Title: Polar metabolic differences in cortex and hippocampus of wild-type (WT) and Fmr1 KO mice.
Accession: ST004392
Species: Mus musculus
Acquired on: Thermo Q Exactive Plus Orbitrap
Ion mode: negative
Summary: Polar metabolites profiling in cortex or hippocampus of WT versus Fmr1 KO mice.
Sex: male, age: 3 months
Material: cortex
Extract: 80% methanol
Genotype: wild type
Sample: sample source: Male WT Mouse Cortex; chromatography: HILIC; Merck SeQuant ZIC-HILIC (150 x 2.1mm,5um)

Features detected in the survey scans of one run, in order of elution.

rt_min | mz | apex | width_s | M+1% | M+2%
0.04 | 239.105 | 7.9e4 | 3 | - | -
0.04 | 241.084 | 6.2e4 | 3 | - | -
0.04 | 255.100 | 5.8e4 | 4 | - | -
0.04 | 229.084 | 5.4e4 | 3 | - | -
0.04 | 230.068 | 4.1e4 | 3 | - | -
0.23 | 143.107 | 3.0e5 | 13 | - | -
0.25 | 134.046 | 6.5e4 | 10 | - | -
0.28 | 95.979 | 8.3e4 | 115 | - | -
0.30 | 91.029 | 3.1e5 | 4 | - | -
0.33 | 143.107 | 2.4e5 | 6 | - | -
0.33 | 255.100 | 4.0e4 | 7 | - | -
0.35 | 148.051 | 2.8e5 | 12 | - | -
0.35 | 118.040 | 2.4e5 | 12 | - | -
0.35 | 120.019 | 5.0e4 | 15 | - | -
0.43 | 134.046 | 6.0e4 | 28 | - | -
0.47 | 121.028 | 2.5e5 | 20 | - | -
0.50 | 110.023 | 4.8e4 | 7 | - | -
0.52 | 105.045 | 3.1e5 | 26 | 6 | 76
0.52 | 124.050 | 1.9e5 | 20 | - | -
0.52 | 82.040 | 1.7e5 | 16 | - | -
0.52 | 214.073 | 6.9e4 | 16 | - | -
0.52 | 110.043 | 4.9e4 | 9 | - | -
0.62 | 143.107 | 2.6e5 | 6 | - | -
0.64 | 121.028 | 2.5e5 | 9 | - | -
0.67 | 162.030 | 4.7e4 | 25 | - | -
0.67 | 143.035 | 4.3e4 | 15 | - | -
0.69 | 90.008 | 3.2e5 | 58 | - | -
0.72 | 121.040 | 1.9e5 | 26 | - | -
0.74 | 122.035 | 2.7e5 | 7 | - | -
0.74 | 95.024 | 1.3e5 | 58 | - | -
0.74 | 158.046 | 9.4e4 | 57 | - | -
0.74 | 135.067 | 9.0e4 | 25 | - | -
0.74 | 120.019 | 8.6e4 | 48 | - | -
0.74 | 147.030 | 6.6e4 | 36 | - | -
0.74 | 169.051 | 6.0e4 | 18 | - | -
0.74 | 140.045 | 5.8e4 | 26 | - | -
0.74 | 148.062 | 5.5e4 | 13 | - | -
0.74 | 155.035 | 5.5e4 | 23 | - | -
0.74 | 172.070 | 4.6e4 | 25 | - | -
0.74 | 172.051 | 4.6e4 | 10 | - | -
0.74 | 122.071 | 4.5e4 | 36 | - | -
0.74 | 117.045 | 4.4e4 | 29 | - | -
0.74 | 170.046 | 4.2e4 | 13 | - | -
0.74 | 182.046 | 4.2e4 | 23 | - | -
0.74 | 242.105 | 4.1e4 | 9 | - | -
0.77 | 105.045 | 3.7e5 | 35 | - | -
0.77 | 92.024 | 3.4e5 | 23 | - | -
0.77 | 143.107 | 2.5e5 | 9 | - | -
0.77 | 147.067 | 2.4e5 | 18 | - | -
0.77 | 82.040 | 2.1e5 | 13 | - | -
0.77 | 81.044 | 2.0e5 | 32 | - | -
0.77 | 156.056 | 9.4e4 | 31 | - | -
0.77 | 135.030 | 6.4e4 | 36 | - | -
0.77 | 188.093 | 5.9e4 | 10 | - | -
0.77 | 203.057 | 4.1e4 | 10 | - | -
0.77 | 135.019 | 3.9e4 | 38 | - | -
0.84 | 124.039 | 3.9e4 | 22 | - | -
0.86 | 143.107 | 2.8e5 | 7 | - | -
0.91 | 130.040 | 3.9e5 | 22 | - | -
0.91 | 118.040 | 2.9e5 | 7 | 8 | -
0.91 | 214.073 | 7.1e4 | 31 | - | -
0.91 | 197.083 | 4.5e4 | 10 | - | -
0.94 | 115.029 | 4.5e4 | 35 | - | -
0.96 | 143.107 | 2.8e5 | 7 | 13 | -
0.96 | 82.040 | 2.2e5 | 9 | - | -
0.96 | 119.024 | 1.2e5 | 74 | - | -
0.96 | 100.998 | 1.2e5 | 6 | - | -
0.96 | 99.019 | 1.1e5 | 41 | - | -
0.96 | 138.030 | 7.1e4 | 23 | - | -
0.96 | 134.046 | 5.6e4 | 15 | - | -
0.98 | 148.051 | 3.9e5 | 61 | - | -
0.98 | 123.055 | 2.6e5 | 22 | 9 | -
0.98 | 147.067 | 2.3e5 | 22 | - | -
0.98 | 122.035 | 2.2e5 | 19 | - | -
0.98 | 124.050 | 2.0e5 | 16 | - | -
0.98 | 121.040 | 1.9e5 | 26 | - | -
0.98 | 86.023 | 1.2e5 | 39 | - | -
0.98 | 151.062 | 5.8e4 | 19 | - | -
0.98 | 98.035 | 4.6e4 | 26 | - | -
0.98 | 193.072 | 4.2e4 | 29 | - | -
1.03 | 91.029 | 3.1e5 | 6 | - | -
1.03 | 121.028 | 2.5e5 | 31 | - | -
1.08 | 155.035 | 6.1e4 | 6 | - | -
1.08 | 199.062 | 5.2e4 | 4 | - | -
1.08 | 224.094 | 4.6e4 | 4 | - | -
1.08 | 143.035 | 3.8e4 | 4 | - | -
1.15 | 92.024 | 2.4e5 | 18 | - | -
1.15 | 94.003 | 6.0e4 | 50 | - | -
1.18 | 81.044 | 1.6e5 | 16 | - | -
1.20 | 117.020 | 4.3e4 | 9 | - | -
1.23 | 134.046 | 6.3e4 | 38 | - | -
1.28 | 206.046 | 3.8e4 | 38 | - | -
1.33 | 239.105 | 5.5e4 | 23 | 7 | -
1.35 | 161.082 | 9.5e4 | 29 | - | -
1.35 | 200.094 | 9.1e4 | 35 | - | -
1.37 | 130.040 | 3.8e5 | 19 | - | -
1.37 | 105.045 | 3.7e5 | 25 | - | -
1.37 | 133.051 | 3.6e5 | 23 | - | -
1.37 | 150.066 | 3.2e5 | 23 | - | -
1.37 | 92.024 | 3.1e5 | 19 | - | -
1.37 | 90.008 | 2.8e5 | 25 | - | -
1.37 | 82.040 | 2.5e5 | 29 | - | -
1.37 | 147.067 | 2.5e5 | 25 | - | -
1.37 | 122.035 | 2.4e5 | 30 | - | -
1.37 | 124.050 | 2.2e5 | 33 | - | -
1.37 | 107.024 | 2.2e5 | 20 | - | -
1.37 | 189.077 | 1.9e5 | 60 | - | -
1.37 | 138.066 | 1.5e5 | 20 | - | -
1.37 | 114.018 | 1.5e5 | 17 | - | -
1.37 | 134.071 | 1.1e5 | 58 | - | -
1.37 | 165.077 | 9.7e4 | 29 | - | -
1.37 | 97.039 | 8.0e4 | 29 | - | -
1.37 | 92.838 | 7.9e4 | 4 | - | -
1.37 | 204.088 | 6.9e4 | 19 | - | -
1.37 | 148.062 | 4.7e4 | 7 | - | -
1.37 | 227.105 | 4.7e4 | 19 | - | -
1.37 | 177.041 | 4.2e4 | 13 | - | -
1.37 | 199.062 | 4.0e4 | 13 | - | -
1.37 | 123.901 | 3.8e4 | 25 | - | -
1.40 | 134.035 | 3.8e5 | 29 | - | -
1.40 | 882.529 | 1.3e5 | 10 | - | -
1.40 | 778.516 | 1.3e5 | 14 | 56 | -
1.40 | 191.093 | 7.9e4 | 19 | - | -
1.40 | 196.062 | 7.0e4 | 54 | - | -
1.40 | 174.078 | 6.4e4 | 22 | - | -
1.40 | 721.504 | 5.9e4 | 9 | - | -
1.40 | 769.503 | 5.1e4 | 7 | - | -
1.40 | 909.552 | 5.1e4 | 9 | 82 | -
1.40 | 176.082 | 5.1e4 | 16 | - | -
1.40 | 211.073 | 4.8e4 | 19 | - | -
1.40 | 820.526 | 4.7e4 | 9 | - | -
1.40 | 205.073 | 4.5e4 | 19 | - | -
1.40 | 89.618 | 4.3e4 | 10 | - | -
1.40 | 856.512 | 4.2e4 | 7 | - | -
1.40 | 878.499 | 4.1e4 | 7 | 63 | -
1.42 | 810.531 | 3.7e5 | 12 | 49 | -
1.42 | 760.515 | 3.7e5 | 12 | 41 | 45
1.42 | 838.563 | 3.2e5 | 12 | 51 | 15
1.42 | 92.727 | 2.6e5 | 10 | - | -
1.42 | 747.519 | 2.6e5 | 12 | 48 | 20
1.42 | 392.761 | 2.5e5 | 9 | 50 | -
1.42 | 833.521 | 1.7e5 | 10 | - | -
1.42 | 832.515 | 1.6e5 | 10 | - | -
1.42 | 98.396 | 1.1e5 | 10 | - | -
1.42 | 804.531 | 1.1e5 | 14 | 55 | -
1.42 | 850.573 | 1.1e5 | 13 | 43 | -
1.42 | 465.305 | 9.5e4 | 10 | 30 | -
1.42 | 809.515 | 7.7e4 | 12 | - | -
1.42 | 881.520 | 7.6e4 | 10 | - | -
1.42 | 904.620 | 7.5e4 | 16 | 79 | -
1.42 | 92.726 | 6.9e4 | 10 | - | -
1.42 | 860.594 | 6.4e4 | 13 | - | -
1.42 | 816.577 | 6.2e4 | 10 | - | -
1.42 | 160.062 | 5.7e4 | 16 | - | -
1.42 | 98.508 | 5.4e4 | 10 | - | -
1.42 | 886.606 | 4.4e4 | 10 | - | -
1.42 | 797.536 | 4.1e4 | 7 | - | -
1.42 | 440.761 | 3.9e4 | 12 | 64 | -
1.43 | 404.761 | 1.4e5 | 10 | 54 | -
1.43 | 418.777 | 1.3e5 | 12 | 21 | -
1.43 | 362.714 | 5.4e4 | 9 | 37 | -
1.43 | 589.366 | 4.1e4 | 14 | 71 | -
1.45 | 393.769 | 3.9e5 | 12 | 53 | -
1.45 | 123.055 | 2.5e5 | 25 | - | -
1.45 | 239.059 | 2.3e5 | 24 | - | -
1.45 | 746.514 | 2.2e5 | 12 | - | -
1.45 | 862.611 | 2.1e5 | 16 | 55 | 23
1.45 | 81.044 | 2.0e5 | 17 | - | -
1.45 | 379.753 | 1.6e5 | 10 | 47 | -
1.45 | 722.513 | 8.6e4 | 12 | - | -
1.45 | 415.753 | 8.2e4 | 9 | 55 | -
1.45 | 149.009 | 6.9e4 | 12 | - | -
1.45 | 807.500 | 6.0e4 | 10 | 69 | -
1.45 | 146.054 | 5.7e4 | 19 | - | -
1.45 | 132.019 | 5.0e4 | 17 | - | -
1.45 | 158.035 | 4.9e4 | 17 | - | -
1.45 | 716.524 | 4.6e4 | 9 | - | -
1.45 | 419.257 | 4.6e4 | 22 | - | -
1.45 | 223.073 | 4.1e4 | 17 | - | -
1.45 | 98.035 | 4.0e4 | 6 | - | -
1.45 | 421.227 | 3.9e4 | 13 | 28 | -
1.45 | 240.059 | 3.9e4 | 7 | - | -
1.45 | 223.028 | 2.3e5 | 23 | - | -
1.45 | 564.537 | 1.1e5 | 9 | 40 | 9
1.45 | 285.222 | 6.7e4 | 9 | 26 | -
1.45 | 562.521 | 5.4e4 | 10 | 37 | -
1.45 | 335.187 | 4.0e4 | 10 | 20 | -
1.47 | 790.541 | 3.8e5 | 12 | 45 | 30
1.47 | 165.040 | 3.6e5 | 16 | - | -
1.47 | 766.542 | 3.4e5 | 13 | 46 | -
1.47 | 774.545 | 1.6e5 | 17 | 48 | -
1.47 | 690.905 | 1.3e5 | 10 | 62 | -
1.47 | 85.771 | 9.3e4 | 6 | - | -
1.47 | 842.557 | 9.0e4 | 12 | - | -
1.47 | 85.827 | 7.9e4 | 6 | - | -
1.47 | 742.540 | 7.1e4 | 9 | - | -
1.47 | 419.278 | 6.5e4 | 13 | 42 | -
1.47 | 866.555 | 6.0e4 | 9 | - | -
1.47 | 546.321 | 5.5e4 | 16 | - | -
1.47 | 738.509 | 5.0e4 | 9 | - | -
1.47 | 117.019 | 5.0e4 | 7 | - | -
1.47 | 773.532 | 4.5e4 | 9 | - | -
1.47 | 868.571 | 4.2e4 | 7 | - | -
1.47 | 407.785 | 4.2e4 | 16 | 35 | -
1.47 | 224.027 | 3.8e4 | 19 | - | -
1.47 | 673.482 | 1.0e5 | 27 | - | -
1.47 | 313.079 | 9.8e4 | 18 | - | -
1.47 | 297.047 | 5.1e4 | 22 | 19 | -
1.49 | 786.452 | 1.8e5 | 14 | 50 | -
1.49 | 750.546 | 1.2e5 | 14 | 43 | -
1.49 | 311.296 | 5.9e4 | 26 | - | -
1.49 | 497.744 | 5.5e4 | 19 | 57 | -
1.49 | 772.528 | 5.4e4 | 10 | - | -
1.49 | 733.906 | 4.7e4 | 6 | - | -
1.49 | 252.100 | 4.0e4 | 18 | - | -
1.50 | 237.089 | 5.5e4 | 26 | - | -
1.50 | 691.908 | 4.5e4 | 10 | 46 | -
1.50 | 229.084 | 3.7e4 | 7 | - | -
1.52 | 820.571 | 3.5e5 | 30 | 51 | 17
1.52 | 794.555 | 2.5e5 | 35 | 54 | -
1.52 | 85.772 | 1.7e5 | 9 | - | -
1.52 | 937.477 | 1.5e5 | 7 | 81 | -
1.52 | 85.827 | 1.3e5 | 9 | - | -
1.52 | 748.930 | 1.2e5 | 10 | 63 | -
1.52 | 802.440 | 1.1e5 | 10 | 103 | -
1.52 | 757.918 | 1.0e5 | 13 | 111 | -
1.52 | 870.588 | 6.4e4 | 10 | - | -
1.52 | 85.883 | 5.9e4 | 6 | - | -
1.52 | 104.278 | 5.1e4 | 6 | - | -
1.52 | 283.251 | 4.4e4 | 24 | - | -
1.52 | 843.561 | 4.2e4 | 7 | - | -
1.52 | 81.658 | 4.2e4 | 7 | - | -
1.52 | 230.104 | 4.8e4 | 23 | - | -
1.52 | 590.311 | 4.1e4 | 29 | - | -
1.52 | 699.497 | 3.7e4 | 13 | - | -
1.54 | 890.640 | 3.3e5 | 19 | 59 | 20
1.54 | 101.998 | 1.9e5 | 4 | - | -
1.54 | 785.949 | 1.9e5 | 13 | 46 | -
1.54 | 952.499 | 1.8e5 | 12 | 98 | -
1.54 | 497.242 | 9.1e4 | 17 | - | -
1.54 | 104.334 | 4.9e4 | 6 | - | -
1.54 | 255.100 | 4.8e4 | 23 | - | -
1.54 | 226.073 | 4.0e4 | 19 | - | -
1.55 | 557.300 | 1.1e5 | 14 | 35 | -
1.55 | 674.486 | 4.0e4 | 30 | 33 | -
1.55 | 647.466 | 3.7e4 | 26 | 35 | -
1.57 | 878.605 | 3.3e5 | 20 | 48 | 25
1.57 | 906.636 | 1.9e5 | 19 | 52 | -
1.57 | 103.556 | 1.2e5 | 14 | - | -
1.57 | 103.500 | 9.9e4 | 14 | - | -
1.57 | 309.174 | 7.8e4 | 19 | - | -
1.57 | 584.358 | 6.0e4 | 32 | - | -
1.57 | 353.200 | 5.1e4 | 24 | - | -
1.57 | 700.529 | 4.6e4 | 13 | - | -
1.57 | 477.226 | 4.0e4 | 16 | - | -
1.57 | 531.273 | 1.6e5 | 16 | - | -
1.57 | 390.268 | 6.6e4 | 23 | 21 | -
1.59 | 172.062 | 2.2e5 | 30 | - | -
1.59 | 213.089 | 2.0e5 | 23 | - | -
1.59 | 928.975 | 1.5e5 | 26 | - | -
1.59 | 225.089 | 1.4e5 | 3 | - | -
1.59 | 468.239 | 1.1e5 | 14 | 46 | -
1.59 | 228.089 | 1.0e5 | 3 | - | -
1.59 | 214.073 | 9.6e4 | 23 | - | -
1.59 | 410.238 | 8.7e4 | 27 | - | -
1.59 | 945.004 | 8.0e4 | 6 | - | -
1.59 | 812.415 | 7.2e4 | 9 | - | -
1.59 | 241.084 | 6.6e4 | 4 | - | -
1.59 | 243.100 | 6.4e4 | 22 | - | -
1.59 | 507.273 | 5.9e4 | 17 | - | -
1.59 | 481.750 | 5.2e4 | 19 | - | -
1.59 | 267.100 | 4.9e4 | 4 | - | -
1.59 | 251.105 | 4.6e4 | 22 | - | -
1.59 | 240.059 | 4.5e4 | 6 | - | -
1.59 | 513.237 | 4.0e4 | 12 | - | -
1.59 | 397.226 | 3.9e4 | 19 | - | -
1.59 | 240.089 | 3.8e4 | 7 | - | -
1.59 | 625.320 | 3.8e4 | 14 | 86 | -
1.60 | 509.289 | 3.0e5 | 17 | - | -
1.60 | 327.233 | 1.2e5 | 21 | 28 | -
1.61 | 917.730 | 3.0e5 | 7 | 160 | -
1.61 | 924.989 | 2.8e5 | 13 | - | -
1.61 | 269.249 | 2.1e5 | 27 | 18 | -
1.61 | 958.516 | 1.8e5 | 9 | 95 | -
1.61 | 910.477 | 1.7e5 | 11 | 123 | -
1.61 | 285.271 | 1.3e5 | 25 | - | -
1.61 | 483.273 | 1.1e5 | 14 | 36 | -
1.61 | 748.487 | 7.8e4 | 10 | - | -
1.61 | 327.180 | 7.5e4 | 20 | - | -
1.61 | 521.734 | 7.5e4 | 18 | - | -
1.61 | 337.133 | 7.3e4 | 13 | - | -
1.61 | 117.019 | 6.5e4 | 13 | - | -
1.61 | 619.989 | 5.3e4 | 4 | - | -
1.61 | 511.305 | 4.8e4 | 20 | 25 | -
1.62 | 362.237 | 1.5e5 | 20 | 23 | -
1.62 | 282.252 | 1.5e5 | 29 | - | -
1.62 | 266.151 | 1.3e5 | 16 | - | -
1.62 | 532.277 | 5.8e4 | 20 | - | -
1.62 | 283.281 | 4.4e4 | 30 | - | -
1.64 | 918.558 | 3.4e5 | 11 | - | -
1.64 | 103.501 | 2.7e5 | 11 | - | -
1.64 | 103.557 | 2.6e5 | 11 | - | -
1.64 | 229.498 | 2.3e5 | 10 | - | -
1.64 | 945.507 | 2.2e5 | 14 | 53 | -
1.64 | 229.372 | 2.2e5 | 11 | - | -
1.64 | 918.233 | 2.0e5 | 6 | 191 | -
1.64 | 919.080 | 1.6e5 | 11 | - | -
1.64 | 919.059 | 1.4e5 | 10 | - | -
1.64 | 103.613 | 1.4e5 | 7 | - | -
1.64 | 522.237 | 1.4e5 | 20 | 41 | -
1.64 | 229.623 | 1.4e5 | 11 | - | -
1.64 | 620.661 | 1.2e5 | 11 | 103 | -
1.64 | 299.259 | 1.0e5 | 21 | - | -
1.64 | 229.309 | 9.1e4 | 11 | - | -
1.64 | 248.080 | 8.3e4 | 14 | - | -
1.64 | 608.321 | 6.4e4 | 32 | - | -
1.64 | 97.149 | 5.6e4 | 10 | - | -
1.64 | 388.253 | 5.5e4 | 19 | - | -
1.64 | 100.443 | 5.4e4 | 10 | - | -
1.64 | 294.651 | 5.3e4 | 19 | - | -
1.64 | 321.211 | 5.0e4 | 17 | - | -
1.64 | 149.009 | 4.5e4 | 7 | - | -
1.64 | 242.220 | 4.4e4 | 33 | - | -
1.64 | 555.273 | 1.7e5 | 20 | 37 | 6
1.64 | 601.327 | 1.2e5 | 22 | - | -
1.64 | 319.228 | 5.5e4 | 16 | 22 | -
1.64 | 644.503 | 4.7e4 | 36 | - | -
1.64 | 601.973 | 4.1e4 | 11 | - | -
1.66 | 326.188 | 2.5e5 | 26 | - | -
1.66 | 524.300 | 2.4e5 | 24 | - | -
1.66 | 924.484 | 2.2e5 | 13 | - | -
1.66 | 745.698 | 1.5e5 | 9 | 122 | -
1.66 | 610.646 | 1.4e5 | 10 | 96 | -
1.66 | 959.021 | 1.0e5 | 11 | 170 | -
1.66 | 279.233 | 9.2e4 | 27 | 32 | -
1.66 | 221.154 | 7.9e4 | 18 | - | -
1.66 | 295.228 | 4.7e4 | 26 | - | -
1.66 | 600.642 | 4.6e4 | 9 | - | -
1.66 | 313.238 | 4.5e4 | 23 | - | -
1.66 | 228.233 | 4.3e4 | 7 | - | -
1.66 | 299.149 | 3.9e4 | 19 | - | -
1.66 | 229.249 | 3.8e4 | 6 | - | -
1.66 | 237.130 | 3.8e4 | 4 | - | -
1.67 | 481.258 | 4.8e4 | 14 | - | -
1.69 | 568.268 | 3.7e5 | 22 | - | -
1.69 | 946.015 | 2.2e5 | 13 | - | -
1.69 | 253.217 | 1.9e5 | 26 | 22 | -
1.69 | 928.468 | 1.8e5 | 22 | - | -
1.69 | 123.044 | 1.7e5 | 91 | - | -
1.69 | 271.228 | 1.5e5 | 18 | 18 | -
1.69 | 510.292 | 8.4e4 | 14 | - | -
1.69 | 478.294 | 5.2e4 | 29 | - | -
1.69 | 738.503 | 5.2e4 | 9 | - | -
1.69 | 164.115 | 5.0e4 | 30 | - | -
1.69 | 284.223 | 5.0e4 | 17 | - | -
1.69 | 261.646 | 4.9e4 | 4 | - | -
1.69 | 679.010 | 4.2e4 | 10 | 104 | -
1.69 | 330.138 | 3.8e4 | 7 | - | -
1.69 | 622.298 | 3.8e4 | 17 | - | -
1.69 | 621.664 | 3.8e4 | 10 | - | -
1.69 | 287.223 | 3.7e4 | 20 | - | -
1.71 | 252.073 | 2.0e5 | 10 | 16 | 11
1.71 | 257.240 | 1.9e5 | 23 | - | -
1.71 | 522.284 | 1.6e5 | 22 | 27 | 27
1.71 | 236.096 | 1.2e5 | 10 | - | -
1.71 | 80.964 | 9.6e4 | 23 | - | -
1.71 | 960.029 | 8.2e4 | 16 | - | -
1.71 | 525.303 | 7.2e4 | 18 | - | -
1.71 | 643.289 | 6.9e4 | 23 | 49 | -
1.71 | 691.826 | 5.0e4 | 4 | 50 | -
1.71 | 335.223 | 4.9e4 | 16 | - | -
1.71 | 267.144 | 4.8e4 | 16 | - | -
1.71 | 255.197 | 4.1e4 | 17 | - | -
1.71 | 786.955 | 4.0e4 | 6 | - | -
1.71 | 225.186 | 4.5e4 | 17 | - | -
1.73 | 88.039 | 2.0e5 | 133 | - | -
1.73 | 213.185 | 1.9e5 | 16 | - | -
1.73 | 80.263 | 1.2e5 | 12 | - | -
1.73 | 791.590 | 1.0e5 | 35 | - | -
1.73 | 80.337 | 8.6e4 | 10 | - | -
1.73 | 279.197 | 7.3e4 | 11 | - | -
1.73 | 249.149 | 7.3e4 | 11 | - | -
1.73 | 311.654 | 5.9e4 | 23 | - | -
1.73 | 207.139 | 5.4e4 | 13 | - | -
1.73 | 311.223 | 4.6e4 | 26 | - | -
1.73 | 195.138 | 4.6e4 | 14 | - | -
1.73 | 239.165 | 4.1e4 | 16 | - | -
1.74 | 269.140 | 2.1e5 | 10 | - | -
1.74 | 569.272 | 1.3e5 | 22 | - | -
1.76 | 185.154 | 3.6e5 | 13 | 12 | -
1.76 | 211.134 | 1.4e5 | 16 | - | -
1.76 | 621.296 | 1.2e5 | 21 | - | -
1.76 | 274.112 | 1.1e5 | 9 | 11 | -
1.76 | 480.310 | 1.0e5 | 32 | - | -
1.76 | 452.278 | 9.9e4 | 25 | 24 | -
1.76 | 573.295 | 5.1e4 | 25 | - | -
1.76 | 307.158 | 4.3e4 | 16 | - | -
1.76 | 283.192 | 4.0e4 | 22 | - | -
1.78 | 557.330 | 1.2e5 | 25 | - | -
1.78 | 315.197 | 8.8e4 | 12 | - | -
